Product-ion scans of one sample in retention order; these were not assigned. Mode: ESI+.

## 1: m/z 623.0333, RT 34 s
<mz_values>393.972 413.977 415.972 455.987 475.995 477.989 540.007 541.010 558.016 623.033</mz_values>
<intensity_values>0.18 0.09 0.11 0.18 0.19 0.31 0.82 0.10 0.27 1.00</intensity_values>

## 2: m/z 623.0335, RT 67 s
<mz_values>331.954 393.971 413.977 415.971 455.986 475.993 477.989 540.007 558.017 623.032</mz_values>
<intensity_values>0.11 0.20 0.12 0.11 0.17 0.20 0.34 0.85 0.32 1.00</intensity_values>

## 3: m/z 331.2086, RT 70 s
<mz_values>118.086 119.091 146.964 154.097 155.082 156.086 162.962 197.104 214.129 235.974</mz_values>
<intensity_values>0.69 0.09 0.06 0.09 0.59 0.13 0.07 0.20 1.00 0.06</intensity_values>

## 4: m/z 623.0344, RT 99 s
<mz_values>393.971 413.976 415.973 455.988 475.993 477.990 540.006 541.009 558.016 623.032</mz_values>
<intensity_values>0.20 0.11 0.15 0.16 0.19 0.29 0.84 0.10 0.25 1.00</intensity_values>

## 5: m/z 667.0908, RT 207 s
<mz_values>540.006 622.028 623.038</mz_values>
<intensity_values>0.12 1.00 0.17</intensity_values>

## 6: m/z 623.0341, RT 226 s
<mz_values>393.970 413.976 415.973 455.986 475.993 477.989 540.006 541.009 558.015 623.032</mz_values>
<intensity_values>0.19 0.15 0.11 0.15 0.18 0.36 0.90 0.11 0.29 1.00</intensity_values>

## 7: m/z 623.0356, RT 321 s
<mz_values>331.954 393.970 413.978 415.973 455.988 475.994 477.989 540.008 558.016 623.031</mz_values>
<intensity_values>0.11 0.19 0.12 0.11 0.18 0.20 0.34 0.86 0.30 1.00</intensity_values>

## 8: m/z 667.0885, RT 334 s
<mz_values>540.007 622.027 623.030</mz_values>
<intensity_values>0.13 1.00 0.18</intensity_values>

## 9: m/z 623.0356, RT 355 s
<mz_values>331.956 393.974 413.978 415.975 455.989 475.997 477.991 540.009 558.020 623.034</mz_values>
<intensity_values>0.12 0.23 0.11 0.15 0.18 0.17 0.35 1.00 0.27 0.96</intensity_values>

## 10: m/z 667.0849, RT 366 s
<mz_values>540.006 622.028 623.031 624.041</mz_values>
<intensity_values>0.10 1.00 0.19 0.04</intensity_values>

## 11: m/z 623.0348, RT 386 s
<mz_values>393.971 413.975 415.973 455.987 475.993 477.989 540.006 541.008 558.016 623.031</mz_values>
<intensity_values>0.19 0.16 0.14 0.17 0.19 0.38 0.96 0.12 0.31 1.00</intensity_values>

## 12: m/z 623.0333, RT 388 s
<mz_values>393.970 413.976 415.972 455.986 475.995 477.989 540.005 541.011 558.018 623.034</mz_values>
<intensity_values>0.24 0.12 0.15 0.19 0.18 0.34 0.91 0.10 0.28 1.00</intensity_values>

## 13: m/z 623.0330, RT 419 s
<mz_values>393.969 413.976 415.971 455.986 475.993 477.989 540.006 541.007 558.017 623.033</mz_values>
<intensity_values>0.19 0.14 0.11 0.18 0.17 0.35 0.81 0.10 0.30 1.00</intensity_values>

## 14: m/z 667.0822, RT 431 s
<mz_values>540.005 622.029 623.031</mz_values>
<intensity_values>0.11 1.00 0.14</intensity_values>

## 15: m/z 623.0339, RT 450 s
<mz_values>331.955 393.971 413.977 415.973 455.989 475.994 477.990 540.006 558.017 623.032</mz_values>
<intensity_values>0.13 0.26 0.13 0.16 0.19 0.21 0.39 0.95 0.30 1.00</intensity_values>

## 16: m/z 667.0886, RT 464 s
<mz_values>393.972 540.007 622.027 623.031</mz_values>
<intensity_values>0.04 0.14 1.00 0.14</intensity_values>

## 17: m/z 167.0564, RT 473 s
<mz_values>97.053 103.057 120.083 133.015 133.045 134.020 149.043 151.022 151.054 167.060</mz_values>
<intensity_values>0.14 0.17 0.15 0.45 0.17 0.20 0.19 1.00 0.17 0.45</intensity_values>

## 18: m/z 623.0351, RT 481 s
<mz_values>393.971 413.977 415.972 455.989 475.993 477.989 540.006 541.008 558.017 623.033</mz_values>
<intensity_values>0.22 0.15 0.11 0.13 0.19 0.33 0.92 0.10 0.30 1.00</intensity_values>

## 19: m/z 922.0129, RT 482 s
<mz_values>180.982 257.078 499.342 622.025 623.041 656.232 657.019 746.951 916.331 922.016</mz_values>
<intensity_values>0.07 0.06 0.08 0.14 0.07 0.07 0.07 0.07 0.06 1.00</intensity_values>

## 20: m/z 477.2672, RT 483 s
<mz_values>145.100 276.165 294.168 312.180 339.219 418.185 430.182 432.202 433.208 434.205</mz_values>
<intensity_values>0.07 0.10 0.49 0.11 0.12 0.08 0.10 1.00 0.22 0.11</intensity_values>

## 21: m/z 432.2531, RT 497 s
<mz_values>109.039 137.072 182.126 183.133 221.164 249.159 250.166 312.226 387.193 432.251</mz_values>
<intensity_values>0.24 0.72 0.31 0.16 0.35 0.19 0.12 0.19 0.24 1.00</intensity_values>

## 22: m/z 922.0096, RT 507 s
<mz_values>197.132 249.121 509.656 515.191 516.205 588.686 601.006 620.521 689.971 922.008</mz_values>
<intensity_values>0.12 0.17 0.08 0.16 0.08 0.07 0.07 0.07 0.07 1.00</intensity_values>

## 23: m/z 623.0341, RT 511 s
<mz_values>331.954 393.970 413.978 415.972 455.986 475.992 477.989 540.005 558.017 623.031</mz_values>
<intensity_values>0.12 0.22 0.16 0.17 0.21 0.23 0.38 1.00 0.33 0.98</intensity_values>

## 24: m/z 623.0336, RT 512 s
<mz_values>331.952 393.971 415.972 455.986 475.993 477.988 540.006 541.009 558.017 623.031</mz_values>
<intensity_values>0.11 0.21 0.11 0.20 0.23 0.35 0.90 0.11 0.29 1.00</intensity_values>

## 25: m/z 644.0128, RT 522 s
<mz_values>132.995 228.098 330.070 330.947 334.181 408.116 452.961 462.026 602.036 644.011</mz_values>
<intensity_values>0.08 0.08 0.07 0.12 0.09 0.07 0.07 0.09 0.12 1.00</intensity_values>

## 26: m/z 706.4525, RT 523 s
<mz_values>215.075 300.992 362.930 427.232 450.816 600.690 603.016 622.021 644.009 706.451</mz_values>
<intensity_values>0.12 0.08 0.08 0.11 0.08 0.08 0.08 0.09 0.09 1.00</intensity_values>

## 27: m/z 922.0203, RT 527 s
<mz_values>165.927 175.034 204.077 644.009 648.923 648.952 666.248 678.981 786.898 922.012</mz_values>
<intensity_values>0.07 0.07 0.07 0.11 0.07 0.08 0.07 0.08 0.07 1.00</intensity_values>

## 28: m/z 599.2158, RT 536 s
<mz_values>301.074 302.074 321.128 322.135 323.057 371.069</mz_values>
<intensity_values>0.31 0.07 1.00 0.25 0.19 0.07</intensity_values>

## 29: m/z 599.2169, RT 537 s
<mz_values>185.083 226.028 301.075 302.070 321.129 322.100 322.132 323.141 371.071 391.034</mz_values>
<intensity_values>0.06 0.16 0.77 0.06 1.00 0.06 0.20 0.09 0.12 0.12</intensity_values>

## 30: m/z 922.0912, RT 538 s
<mz_values>212.908 225.165 267.109 280.972 301.074 321.129 395.047 619.097 631.039 682.544</mz_values>
<intensity_values>0.20 0.19 1.00 0.18 0.58 0.29 0.24 0.22 0.19 0.18</intensity_values>

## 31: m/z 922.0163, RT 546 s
<mz_values>277.088 401.163 411.808 449.884 547.055 566.948 568.818 585.035 793.073 922.012</mz_values>
<intensity_values>0.07 0.10 0.08 0.07 0.08 0.07 0.08 0.08 0.07 1.00</intensity_values>

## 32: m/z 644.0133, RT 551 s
<mz_values>144.066 204.917 242.034 247.092 345.885 451.217 500.240 593.734 602.020 644.005</mz_values>
<intensity_values>0.07 0.09 0.09 0.08 0.08 0.08 0.07 0.07 0.11 1.00</intensity_values>

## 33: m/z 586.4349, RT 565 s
<mz_values>131.071 164.055 185.027 235.120 266.977 330.080 362.963 558.010 569.426 586.432</mz_values>
<intensity_values>0.04 0.04 0.05 0.22 0.04 0.05 0.05 0.15 0.06 1.00</intensity_values>

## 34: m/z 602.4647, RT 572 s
<mz_values>166.072 223.156 226.190 251.150 252.154 398.952 529.460 585.453 586.443 602.463</mz_values>
<intensity_values>0.02 0.04 0.02 0.30 0.03 0.03 0.02 0.04 0.03 1.00</intensity_values>

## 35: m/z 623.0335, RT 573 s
<mz_values>351.961 393.971 413.978 415.972 455.988 475.996 477.989 540.006 558.014 623.033</mz_values>
<intensity_values>0.10 0.22 0.18 0.17 0.15 0.21 0.34 1.00 0.31 1.00</intensity_values>

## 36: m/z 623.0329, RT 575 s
<mz_values>393.970 413.976 415.971 455.989 475.994 477.989 540.007 541.010 558.018 623.032</mz_values>
<intensity_values>0.17 0.13 0.15 0.16 0.17 0.27 0.82 0.14 0.32 1.00</intensity_values>

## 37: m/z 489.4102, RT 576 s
<mz_values>135.080 191.004 209.116 360.101 426.344 444.354 445.353 446.359 447.344 489.413</mz_values>
<intensity_values>0.18 0.06 0.08 0.06 0.19 1.00 0.40 0.13 0.06 0.57</intensity_values>

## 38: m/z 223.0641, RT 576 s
<mz_values>155.975 165.020 176.136 178.995 197.036 207.036 208.037 209.021 211.018 211.931</mz_values>
<intensity_values>0.79 0.51 0.70 0.49 0.49 0.70 1.00 0.90 0.95 0.82</intensity_values>

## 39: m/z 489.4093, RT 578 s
<mz_values>114.984 117.981 135.080 263.151 290.966 318.969 426.339 444.348 445.350 489.404</mz_values>
<intensity_values>0.05 0.05 0.05 0.05 0.05 0.05 0.08 1.00 0.34 0.26</intensity_values>

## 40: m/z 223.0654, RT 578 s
<mz_values>97.017 135.080 155.119 161.129 173.008 187.046 191.009 192.996 207.033 209.012</mz_values>
<intensity_values>0.23 0.27 0.24 0.21 0.20 0.21 0.27 0.23 1.00 0.52</intensity_values>

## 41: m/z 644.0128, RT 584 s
<mz_values>120.084 165.054 239.130 242.922 258.084 262.939 296.179 391.189 509.706 644.009</mz_values>
<intensity_values>0.16 0.09 0.10 0.09 0.08 0.08 0.08 0.08 0.08 1.00</intensity_values>

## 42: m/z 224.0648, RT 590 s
<mz_values>143.062 163.970 165.014 169.037 191.002 207.029 208.032 209.021 210.013 218.099</mz_values>
<intensity_values>0.33 0.29 0.39 0.36 0.94 0.26 0.26 0.60 1.00 0.26</intensity_values>

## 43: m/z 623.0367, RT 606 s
<mz_values>331.954 393.970 413.975 415.969 455.984 475.996 477.988 540.004 558.017 623.030</mz_values>
<intensity_values>0.09 0.20 0.13 0.13 0.18 0.23 0.32 0.82 0.27 1.00</intensity_values>

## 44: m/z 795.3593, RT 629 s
<mz_values>140.071 165.102 173.086 309.089 385.194 409.179 409.246 410.150 410.185 437.193</mz_values>
<intensity_values>0.10 0.08 0.09 0.08 0.10 1.00 0.09 0.10 0.11 0.08</intensity_values>

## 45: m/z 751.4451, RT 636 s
<mz_values>335.221 337.239 437.192 438.196 439.197 659.266 749.263</mz_values>
<intensity_values>0.07 0.05 1.00 0.51 0.10 0.05 0.26</intensity_values>

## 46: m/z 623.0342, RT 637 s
<mz_values>331.955 393.970 413.976 415.972 455.988 475.994 477.988 540.006 558.015 623.031</mz_values>
<intensity_values>0.16 0.21 0.16 0.15 0.21 0.20 0.40 1.00 0.35 0.99</intensity_values>

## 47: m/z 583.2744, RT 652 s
<mz_values>115.074 165.122 209.085 219.135 247.159 323.157 334.164 351.179 352.265 583.270</mz_values>
<intensity_values>0.07 0.06 0.07 0.06 0.06 0.08 0.06 0.07 0.07 1.00</intensity_values>

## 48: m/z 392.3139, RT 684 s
<mz_values>96.087 149.019 173.122 205.199 236.162 250.177 253.063 264.185 390.297 392.308</mz_values>
<intensity_values>0.06 0.09 0.05 0.05 0.08 0.24 0.06 0.16 0.06 1.00</intensity_values>

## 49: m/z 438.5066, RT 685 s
<mz_values>96.993 136.051 158.986 166.087 171.009 186.218 210.116 268.210 435.288 438.503</mz_values>
<intensity_values>0.04 0.04 0.03 0.04 0.03 0.05 0.04 0.03 0.04 1.00</intensity_values>

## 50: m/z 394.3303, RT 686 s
<mz_values>135.076 167.155 227.037 236.158 251.183 264.191 291.172 347.249 392.312 394.327</mz_values>
<intensity_values>0.05 0.04 0.04 0.15 0.06 0.04 0.05 0.04 0.58 1.00</intensity_values>

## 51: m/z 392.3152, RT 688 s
<mz_values>101.068 155.070 229.040 236.162 237.180 250.182 277.145 319.083 390.311 392.315</mz_values>
<intensity_values>0.06 0.07 0.07 0.14 0.07 0.07 0.07 0.07 0.10 1.00</intensity_values>

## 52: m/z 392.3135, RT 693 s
<mz_values>149.026 165.062 183.090 250.171 280.185 330.273 389.249 390.258 390.294 392.312</mz_values>
<intensity_values>0.04 0.04 0.04 0.06 0.05 0.05 0.06 0.06 0.13 1.00</intensity_values>

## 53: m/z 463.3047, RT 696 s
<mz_values>207.035 211.029 225.043 227.023 242.284 247.017 299.062 377.191 394.322 463.301</mz_values>
<intensity_values>0.05 0.07 0.08 0.11 0.05 0.06 0.18 0.10 0.05 1.00</intensity_values>

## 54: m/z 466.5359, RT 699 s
<mz_values>223.063 224.063 225.040 225.063 226.043 227.019 299.062 300.062 301.061 466.533</mz_values>
<intensity_values>0.03 0.04 0.06 0.04 0.04 0.02 0.07 0.10 0.05 1.00</intensity_values>

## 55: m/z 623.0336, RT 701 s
<mz_values>331.955 393.971 413.976 415.970 455.989 475.989 477.988 540.006 558.018 623.035</mz_values>
<intensity_values>0.13 0.19 0.20 0.15 0.20 0.15 0.31 0.84 0.32 1.00</intensity_values>

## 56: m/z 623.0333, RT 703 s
<mz_values>351.959 393.968 413.971 455.984 475.992 477.989 540.005 541.007 558.013 623.031</mz_values>
<intensity_values>0.14 0.26 0.14 0.23 0.24 0.33 1.00 0.15 0.46 1.00</intensity_values>

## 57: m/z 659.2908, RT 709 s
<mz_values>107.085 267.125 323.186 526.188 527.303 582.240 583.247 639.307 656.363 659.288</mz_values>
<intensity_values>0.03 0.04 0.08 0.04 0.04 0.04 0.11 0.05 0.03 1.00</intensity_values>

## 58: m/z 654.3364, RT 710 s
<mz_values>323.123 337.026 393.082 394.091 525.181 581.241 582.251 583.247 637.303 638.311</mz_values>
<intensity_values>0.09 0.10 0.13 0.07 0.46 1.00 0.21 0.09 0.59 0.21</intensity_values>

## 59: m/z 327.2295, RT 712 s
<mz_values>109.097 123.112 175.078 178.167 185.070 186.070 253.232 280.142 325.212 327.229</mz_values>
<intensity_values>0.10 0.08 0.11 0.08 0.37 0.09 0.09 0.27 0.36 1.00</intensity_values>

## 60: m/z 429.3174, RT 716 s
<mz_values>95.087 142.134 182.129 298.177 383.228 393.291 427.242 427.285 427.329 429.319</mz_values>
<intensity_values>0.06 0.06 0.16 0.05 0.05 0.05 0.10 0.10 0.10 1.00</intensity_values>

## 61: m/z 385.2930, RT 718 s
<mz_values>95.087 163.149 185.135 268.001 337.232 338.231 341.198 351.299 383.280 385.292</mz_values>
<intensity_values>0.10 0.07 0.08 0.06 0.07 0.09 0.06 0.06 0.08 1.00</intensity_values>

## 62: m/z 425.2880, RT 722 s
<mz_values>149.022 155.021 295.152 298.166 299.188 333.124 362.161 423.265 423.292 425.285</mz_values>
<intensity_values>0.11 0.17 0.18 0.17 0.11 0.20 0.11 0.12 0.16 1.00</intensity_values>

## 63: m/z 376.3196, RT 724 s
<mz_values>150.105 255.136 275.100 299.190 318.257 356.274 359.057 360.160 374.309 376.318</mz_values>
<intensity_values>0.07 0.06 0.06 0.06 0.06 0.07 0.06 0.06 0.07 1.00</intensity_values>

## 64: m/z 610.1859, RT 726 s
<mz_values>167.057 239.095 285.009 299.061 303.024 355.068 356.073 357.073 418.996 419.998</mz_values>
<intensity_values>0.40 0.57 0.40 0.65 0.20 1.00 0.33 0.22 0.16 0.17</intensity_values>

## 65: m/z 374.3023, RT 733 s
<mz_values>109.060 123.121 133.065 153.058 214.089 291.201 295.060 303.161 312.182 374.301</mz_values>
<intensity_values>0.02 0.02 0.02 0.02 0.02 0.02 0.03 0.03 0.02 1.00</intensity_values>

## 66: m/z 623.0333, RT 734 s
<mz_values>331.951 351.961 393.972 455.986 475.994 477.992 540.009 541.011 558.012 623.029</mz_values>
<intensity_values>0.13 0.11 0.26 0.23 0.19 0.31 0.85 0.16 0.26 1.00</intensity_values>

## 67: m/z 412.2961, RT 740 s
<mz_values>376.317 377.323</mz_values>
<intensity_values>1.00 0.23</intensity_values>

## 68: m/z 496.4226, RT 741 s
<mz_values>111.083 133.087 177.165 196.106 227.025 245.053 283.183 298.277 403.268 494.564</mz_values>
<intensity_values>0.05 0.08 0.05 0.05 0.15 0.05 0.05 0.05 0.05 1.00</intensity_values>

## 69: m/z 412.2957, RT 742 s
<mz_values>376.318 377.320 378.321</mz_values>
<intensity_values>1.00 0.28 0.04</intensity_values>

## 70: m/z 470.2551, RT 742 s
<mz_values>121.102 136.117 167.052 181.082 211.094 233.125 308.295 376.318 377.318 467.539</mz_values>
<intensity_values>0.14 0.07 0.07 0.07 0.07 0.07 0.07 1.00 0.28 0.08</intensity_values>

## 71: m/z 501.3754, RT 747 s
<mz_values>211.033 339.173 343.167 431.189 440.327 452.275 461.272 499.273 499.354 501.376</mz_values>
<intensity_values>0.07 0.06 0.07 0.07 0.06 0.06 0.13 0.08 0.08 1.00</intensity_values>

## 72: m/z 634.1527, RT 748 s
<mz_values>223.064 225.060 287.005 299.065 300.061 301.063 356.072 357.068 358.068 634.147</mz_values>
<intensity_values>0.19 0.22 0.17 0.21 0.17 0.29 0.25 0.35 0.29 1.00</intensity_values>

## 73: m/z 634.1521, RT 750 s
<mz_values>223.063 224.062 227.038 287.998 301.063 356.066 358.068 376.316 632.417 634.151</mz_values>
<intensity_values>0.26 0.30 0.25 0.25 0.24 0.41 0.64 0.26 0.27 1.00</intensity_values>

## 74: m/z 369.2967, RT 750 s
<mz_values>121.068 191.175 209.080 251.126 267.170 287.091 324.212 326.212 367.188 369.295</mz_values>
<intensity_values>0.10 0.11 0.09 0.07 0.07 0.09 0.11 0.09 0.08 1.00</intensity_values>

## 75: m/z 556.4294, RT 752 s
<mz_values>123.039 136.062 137.063 148.063 204.125 223.062 487.382 488.360 489.374 556.432</mz_values>
<intensity_values>0.11 1.00 0.14 0.08 0.19 0.12 0.13 0.54 0.08 0.16</intensity_values>

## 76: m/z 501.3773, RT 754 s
<mz_values>95.085 132.981 184.139 206.092 227.023 249.117 365.200 499.285 499.370 501.378</mz_values>
<intensity_values>0.08 0.08 0.05 0.06 0.05 0.06 0.07 0.06 0.06 1.00</intensity_values>

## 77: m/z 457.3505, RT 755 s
<mz_values>95.088 101.073 177.159 179.067 179.113 298.147 348.107 353.200 396.253 457.351</mz_values>
<intensity_values>0.06 0.06 0.08 0.12 0.05 0.07 0.05 0.06 0.07 1.00</intensity_values>

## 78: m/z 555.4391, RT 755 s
<mz_values>136.062 195.098 204.124 301.050 335.297 487.373 488.363 552.642 555.439</mz_values>
<intensity_values>1.00 0.07 0.14 0.04 0.05 0.36 0.15 0.10 0.28</intensity_values>

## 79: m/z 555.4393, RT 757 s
<mz_values>136.063 148.062 204.126 225.048 355.059 487.377 488.372 489.360 552.621 555.439</mz_values>
<intensity_values>1.00 0.08 0.21 0.07 0.07 0.29 0.21 0.07 0.09 0.28</intensity_values>

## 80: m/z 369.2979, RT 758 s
<mz_values>101.058 165.075 179.069 209.073 237.110 250.141 311.196 367.169 367.207 369.294</mz_values>
<intensity_values>0.08 0.08 0.14 0.10 0.08 0.08 0.09 0.09 0.08 1.00</intensity_values>

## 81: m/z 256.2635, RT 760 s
<mz_values>102.092 113.088 130.118 154.052 155.067 210.119 211.136 212.130 254.253 256.263</mz_values>
<intensity_values>0.22 0.05 0.05 0.04 0.06 0.10 0.05 0.19 0.05 1.00</intensity_values>

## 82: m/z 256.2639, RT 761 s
<mz_values>102.092 130.124 149.094 151.112 155.076 168.095 210.114 212.130 213.128 256.262</mz_values>
<intensity_values>0.04 0.04 0.03 0.03 0.05 0.04 0.07 0.13 0.03 1.00</intensity_values>

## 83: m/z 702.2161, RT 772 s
<mz_values>223.063 225.044 285.010 299.060 355.070 356.070 357.068 359.026 371.100 429.093</mz_values>
<intensity_values>0.81 0.32 0.32 0.85 1.00 0.51 0.26 0.76 0.35 0.30</intensity_values>

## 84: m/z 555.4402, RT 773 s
<mz_values>136.062 144.071 204.124 205.128 207.029 223.068 299.066 487.371 488.371 552.637</mz_values>
<intensity_values>1.00 0.08 0.20 0.10 0.08 0.12 0.09 0.32 0.09 0.11</intensity_values>

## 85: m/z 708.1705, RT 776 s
<mz_values>223.064 299.056 301.059 355.069 356.070 357.067 358.066 360.027 361.028 708.166</mz_values>
<intensity_values>0.38 0.40 0.36 0.51 0.67 1.00 0.50 0.35 0.59 0.84</intensity_values>

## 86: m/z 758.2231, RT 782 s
<mz_values>167.054 225.042 239.093 299.061 300.063 355.072 359.031 415.037 429.089 503.111</mz_values>
<intensity_values>0.28 0.20 0.33 1.00 0.28 0.24 0.47 0.32 0.24 0.19</intensity_values>

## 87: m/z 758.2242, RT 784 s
<mz_values>167.055 225.043 239.094 299.061 300.062 355.068 359.027 415.036 429.084 503.104</mz_values>
<intensity_values>0.49 0.31 0.59 1.00 0.26 0.38 0.68 0.38 0.32 0.26</intensity_values>

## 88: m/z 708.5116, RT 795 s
<mz_values>495.268 496.271 551.325 552.342 607.390 608.400 663.452 664.466 705.513 708.512</mz_values>
<intensity_values>0.79 0.23 1.00 0.22 0.79 0.34 0.72 0.35 0.44 0.21</intensity_values>

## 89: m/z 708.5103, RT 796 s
<mz_values>439.204 495.265 496.270 551.327 552.336 607.392 608.395 663.457 664.451 705.513</mz_values>
<intensity_values>0.13 0.71 0.29 1.00 0.30 0.85 0.50 0.64 0.37 0.16</intensity_values>

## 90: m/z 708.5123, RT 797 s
<mz_values>439.200 495.269 496.264 551.325 552.327 553.343 607.390 608.393 663.456 664.454</mz_values>
<intensity_values>0.12 0.81 0.21 0.83 0.36 0.08 1.00 0.25 0.53 0.21</intensity_values>

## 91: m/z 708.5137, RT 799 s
<mz_values>439.203 495.265 496.269 551.330 552.331 607.391 608.397 609.399 663.455 664.453</mz_values>
<intensity_values>0.14 0.72 0.20 1.00 0.34 0.77 0.43 0.12 0.60 0.28</intensity_values>

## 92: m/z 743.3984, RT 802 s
<mz_values>143.067 237.107 295.174 417.243 658.618 685.436 686.442 687.442 703.448 741.608</mz_values>
<intensity_values>0.05 0.10 0.05 0.06 0.04 1.00 0.39 0.12 0.10 0.08</intensity_values>

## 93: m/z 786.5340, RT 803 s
<mz_values>97.066 124.088 125.090 125.108 173.092 305.136 551.324 607.387 664.465 784.125</mz_values>
<intensity_values>0.06 1.00 0.08 0.11 0.06 0.06 0.07 0.09 0.06 0.11</intensity_values>

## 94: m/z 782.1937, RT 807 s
<mz_values>223.061 299.060 300.064 301.060 355.068 356.069 357.068 358.067 361.023 782.186</mz_values>
<intensity_values>0.33 0.49 0.39 0.38 0.51 0.40 0.66 0.33 0.46 1.00</intensity_values>

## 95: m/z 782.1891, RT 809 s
<mz_values>223.063 300.064 302.053 355.066 356.071 357.070 358.065 360.033 361.024 782.189</mz_values>
<intensity_values>0.44 0.32 0.27 0.29 0.53 0.84 0.32 0.32 0.27 1.00</intensity_values>

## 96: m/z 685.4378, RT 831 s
<mz_values>107.014 177.084 265.139 359.034 360.026 429.085 615.578 683.508 683.553 685.435</mz_values>
<intensity_values>0.09 0.10 0.10 0.13 0.10 0.10 0.12 0.11 0.10 1.00</intensity_values>

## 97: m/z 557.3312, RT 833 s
<mz_values>177.088 196.102 223.093 255.098 273.182 274.185 441.337 498.400 499.379 501.552</mz_values>
<intensity_values>0.08 0.09 0.06 0.06 1.00 0.23 0.08 0.07 0.47 0.07</intensity_values>

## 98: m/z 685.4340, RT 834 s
<mz_values>267.126 285.002 291.162 312.151 359.031 499.386 500.371 567.202 683.635 685.437</mz_values>
<intensity_values>0.10 0.07 0.07 0.07 0.18 0.08 0.07 0.07 0.07 1.00</intensity_values>

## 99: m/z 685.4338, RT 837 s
<mz_values>182.189 215.172 273.183 361.230 377.197 411.250 499.373 625.291 683.623 685.436</mz_values>
<intensity_values>0.07 0.06 0.08 0.07 0.06 0.06 0.08 0.06 0.07 1.00</intensity_values>

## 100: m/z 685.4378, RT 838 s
<mz_values>125.020 131.069 162.049 223.065 371.113 597.551 615.571 616.577 619.509 685.439</mz_values>
<intensity_values>0.08 0.09 0.09 0.08 0.11 0.10 0.10 0.10 0.10 1.00</intensity_values>

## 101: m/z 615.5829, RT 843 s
<mz_values>158.969 206.897 216.923 218.930 226.947 259.130 570.265 613.408 613.544 615.578</mz_values>
<intensity_values>0.03 0.02 0.07 0.02 0.03 0.02 0.01 0.01 0.02 1.00</intensity_values>

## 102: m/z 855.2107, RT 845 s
<mz_values>216.923 225.038 285.010 341.032 355.072 356.079 357.065 358.069 361.026 855.210</mz_values>
<intensity_values>0.09 0.07 0.08 0.06 0.11 0.13 0.07 0.07 0.10 1.00</intensity_values>

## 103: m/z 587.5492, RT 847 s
<mz_values>122.980 198.864 216.924 239.019 251.032 258.925 315.189 333.206 585.560 587.549</mz_values>
<intensity_values>0.02 0.03 0.05 0.03 0.05 0.03 0.02 0.02 0.03 1.00</intensity_values>

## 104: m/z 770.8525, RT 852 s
<mz_values>158.965 226.951 294.938 362.927 430.911</mz_values>
<intensity_values>0.17 1.00 0.07 0.31 0.16</intensity_values>

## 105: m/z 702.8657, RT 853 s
<mz_values>158.964 226.951 294.937 362.925 430.912</mz_values>
<intensity_values>0.24 1.00 0.06 0.14 0.07</intensity_values>

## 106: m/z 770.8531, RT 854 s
<mz_values>158.964 226.951 294.936 362.928 430.918</mz_values>
<intensity_values>0.10 1.00 0.04 0.24 0.13</intensity_values>

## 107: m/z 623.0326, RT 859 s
<mz_values>289.943 331.950 393.970 413.977 455.990 475.991 477.988 540.005 558.011 623.031</mz_values>
<intensity_values>0.12 0.14 0.31 0.12 0.17 0.22 0.35 0.85 0.27 1.00</intensity_values>

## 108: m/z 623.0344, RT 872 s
<mz_values>331.956 393.971 415.973 455.986 475.993 477.989 540.005 541.011 558.015 623.032</mz_values>
<intensity_values>0.15 0.24 0.13 0.21 0.20 0.36 0.99 0.11 0.30 1.00</intensity_values>

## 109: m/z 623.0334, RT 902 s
<mz_values>393.973 413.977 415.970 455.989 475.995 477.990 540.007 541.009 558.017 623.031</mz_values>
<intensity_values>0.19 0.10 0.12 0.14 0.18 0.27 0.76 0.09 0.27 1.00</intensity_values>

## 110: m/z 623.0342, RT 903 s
<mz_values>331.953 393.972 413.974 415.970 455.988 475.992 477.989 540.005 558.015 623.032</mz_values>
<intensity_values>0.12 0.20 0.12 0.13 0.22 0.20 0.30 0.81 0.24 1.00</intensity_values>

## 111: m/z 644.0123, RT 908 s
<mz_values>132.988 139.150 390.879 415.315 442.785 543.841 582.105 602.014 622.046 644.008</mz_values>
<intensity_values>0.08 0.04 0.04 0.05 0.04 0.04 0.04 0.15 0.04 1.00</intensity_values>

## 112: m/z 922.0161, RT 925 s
<mz_values>132.983 301.137 486.028 565.664 622.028 659.592 713.603 759.537 782.609 922.005</mz_values>
<intensity_values>0.06 0.06 0.06 0.06 0.06 0.06 0.07 0.06 0.07 1.00</intensity_values>

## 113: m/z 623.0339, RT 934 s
<mz_values>393.970 413.975 415.972 455.989 475.995 477.989 540.006 541.009 558.016 623.032</mz_values>
<intensity_values>0.20 0.12 0.13 0.17 0.19 0.37 0.85 0.13 0.27 1.00</intensity_values>

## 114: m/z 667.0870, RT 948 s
<mz_values>540.004 622.029 623.033</mz_values>
<intensity_values>0.13 1.00 0.11</intensity_values>

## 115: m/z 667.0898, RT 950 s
<mz_values>540.002 622.027 623.037</mz_values>
<intensity_values>0.10 1.00 0.16</intensity_values>

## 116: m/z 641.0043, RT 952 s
<mz_values>226.847 308.992 455.974 482.789 500.793 505.761 595.978 602.016 614.937 641.002</mz_values>
<intensity_values>0.20 0.23 0.19 0.21 0.28 0.27 0.24 1.00 0.21 0.29</intensity_values>

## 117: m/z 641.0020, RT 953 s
<mz_values>172.034 294.969 311.934 336.786 379.809 398.832 430.792 518.007 561.997 602.018</mz_values>
<intensity_values>0.23 0.34 0.22 0.22 0.21 0.29 0.23 0.43 0.37 1.00</intensity_values>

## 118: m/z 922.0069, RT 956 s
<mz_values>152.057 297.059 394.803 583.313 622.023 675.637 734.505 794.845 803.962 922.003</mz_values>
<intensity_values>0.06 0.06 0.06 0.06 0.11 0.06 0.05 0.05 0.05 1.00</intensity_values>

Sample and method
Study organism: Colostethus panamansis
Instrument: maXis
Study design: Bacterial isolates cultured from the skin of Panamanian rocket frogs were extracted and profiled by LC-MS/MS to map metabolites onto a 3D frog model. Isolates come from dorsal and ventral body regions of four frogs. Controls include an R2A medium blank and pure compounds.
Medium: R2A broth
Extract: ethyl acetate
Setting: ventral skin
Title: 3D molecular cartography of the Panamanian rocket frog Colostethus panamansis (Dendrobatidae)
